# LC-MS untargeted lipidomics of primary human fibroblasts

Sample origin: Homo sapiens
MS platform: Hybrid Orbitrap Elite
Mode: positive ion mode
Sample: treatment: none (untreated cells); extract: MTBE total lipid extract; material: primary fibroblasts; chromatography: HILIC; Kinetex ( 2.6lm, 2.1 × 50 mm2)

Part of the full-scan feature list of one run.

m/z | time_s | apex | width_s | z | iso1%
444.379 | 240 | 5.1e3 | 7 | - | -
468.389 | 240 | 4.8e3 | 9 | - | -
652.411 | 241 | 1.3e4 | 11 | - | -
883.610 | 241 | 1.2e4 | 3 | - | -
534.880 | 241 | 8.9e3 | 3 | - | -
358.332 | 241 | 8.6e3 | 7 | - | -
704.009 | 241 | 8.0e3 | 12 | - | -
269.211 | 241 | 6.7e3 | 15 | - | -
450.341 | 241 | 6.7e3 | 18 | - | -
252.217 | 241 | 6.5e3 | 8 | - | -
327.898 | 241 | 5.9e3 | 26 | - | -
430.352 | 241 | 4.5e3 | 11 | - | -
298.274 | 241 | 6.3e3 | 14 | - | -
600.468 | 241 | 5.3e3 | 5 | - | -
235.154 | 241 | 4.9e3 | 9 | - | -
366.896 | 242 | 8.4e3 | 12 | - | -
1153.830 | 243 | 1.6e4 | 2 | - | -
279.948 | 243 | 7.6e3 | 21 | - | -
331.887 | 243 | 6.6e3 | 7 | - | -
314.916 | 243 | 6.1e3 | 20 | - | -
212.939 | 244 | 1.9e4 | 21 | - | -
1134.787 | 244 | 1.8e4 | 4 | - | -
250.954 | 244 | 1.1e4 | 11 | - | -
579.422 | 244 | 1.1e4 | 3 | - | -
703.508 | 244 | 9.6e3 | 10 | - | -
310.222 | 244 | 8.7e3 | 7 | - | -
250.217 | 244 | 6.6e3 | 6 | - | -
303.948 | 244 | 6.2e3 | 10 | - | -
696.437 | 244 | 5.6e3 | 9 | - | -
316.914 | 244 | 5.5e3 | 12 | - | -
332.999 | 244 | 4.4e3 | 17 | - | -
234.134 | 244 | 4.0e3 | 7 | - | -
385.061 | 245 | 9.0e3 | 40 | - | -
264.934 | 245 | 8.8e3 | 13 | - | -
468.344 | 245 | 8.8e3 | 4 | - | -
372.311 | 245 | 4.7e3 | 6 | - | -
262.921 | 246 | 8.3e3 | 22 | - | -
427.389 | 246 | 6.8e3 | 5 | - | -
399.322 | 246 | 5.9e3 | 5 | - | -
565.406 | 246 | 7.3e3 | 8 | - | -
279.232 | 246 | 5.8e3 | 14 | - | -
344.035 | 246 | 5.2e3 | 24 | - | -
310.231 | 246 | 4.2e3 | 6 | - | -
385.306 | 246 | 4.1e3 | 7 | - | -
201.160 | 247 | 8.8e3 | 7 | - | -
296.906 | 247 | 6.4e3 | 6 | - | -
557.395 | 247 | 5.5e3 | 10 | - | -
414.321 | 247 | 5.3e3 | 12 | - | -
511.374 | 247 | 5.0e3 | 14 | - | -
689.492 | 247 | 4.7e3 | 8 | - | -
378.358 | 247 | 3.5e3 | 7 | - | -
206.242 | 248 | 1.3e4 | 5 | - | -
407.206 | 248 | 5.2e3 | 4 | - | -
726.022 | 249 | 1.1e4 | 13 | - | -
324.238 | 249 | 8.3e3 | 10 | - | -
214.180 | 249 | 4.0e3 | 7 | - | -
343.296 | 250 | 7.4e3 | 13 | - | -
485.358 | 250 | 5.8e3 | 15 | - | -
296.207 | 250 | 5.6e3 | 18 | - | -
331.150 | 250 | 5.5e3 | 14 | - | -
427.378 | 250 | 5.4e3 | 8 | - | -
416.301 | 250 | 4.8e3 | 9 | - | -
314.269 | 250 | 4.1e3 | 7 | - | -
202.217 | 250 | 3.9e3 | 8 | - | -
371.327 | 250 | 1.1e4 | 4 | - | -
376.060 | 250 | 6.1e3 | 13 | - | -
300.202 | 250 | 5.7e3 | 4 | - | -
484.363 | 250 | 5.5e3 | 5 | - | -
437.345 | 250 | 5.3e3 | 7 | - | -
336.958 | 250 | 5.2e3 | 16 | - | -
238.202 | 250 | 5.1e3 | 8 | - | -
465.376 | 250 | 5.0e3 | 7 | - | -
454.329 | 250 | 4.5e3 | 4 | - | -
326.378 | 250 | 4.3e3 | 7 | - | -
331.168 | 250 | 4.2e3 | 4 | - | -
685.203 | 250 | 3.7e3 | 13 | - | -
309.937 | 251 | 1.4e4 | 20 | - | -
408.245 | 251 | 1.0e4 | 4 | - | -
209.139 | 251 | 5.4e3 | 10 | - | -
394.259 | 251 | 5.1e3 | 6 | - | -
223.154 | 251 | 4.9e3 | 20 | - | -
249.170 | 251 | 4.5e3 | 11 | - | -
315.178 | 251 | 4.5e3 | 11 | - | -
413.363 | 251 | 4.3e3 | 10 | - | -
478.389 | 251 | 2.4e3 | 7 | - | -
317.193 | 252 | 1.1e4 | 8 | - | -
308.958 | 252 | 5.4e3 | 5 | - | -
312.238 | 252 | 4.9e3 | 17 | - | -
244.206 | 252 | 4.8e3 | 5 | - | -
444.332 | 252 | 4.3e3 | 8 | - | -
263.900 | 253 | 1.7e4 | 14 | - | -
363.859 | 253 | 8.4e3 | 19 | - | -
280.926 | 253 | 7.3e3 | 7 | - | -
289.085 | 253 | 5.9e3 | 12 | - | -
400.342 | 253 | 5.0e3 | 12 | - | -
430.389 | 253 | 3.6e3 | 7 | - | -
344.228 | 253 | 3.4e3 | 12 | - | -
395.885 | 254 | 1.0e4 | 7 | - | -
335.864 | 254 | 9.4e3 | 7 | - | -
252.997 | 254 | 6.5e3 | 12 | - | -
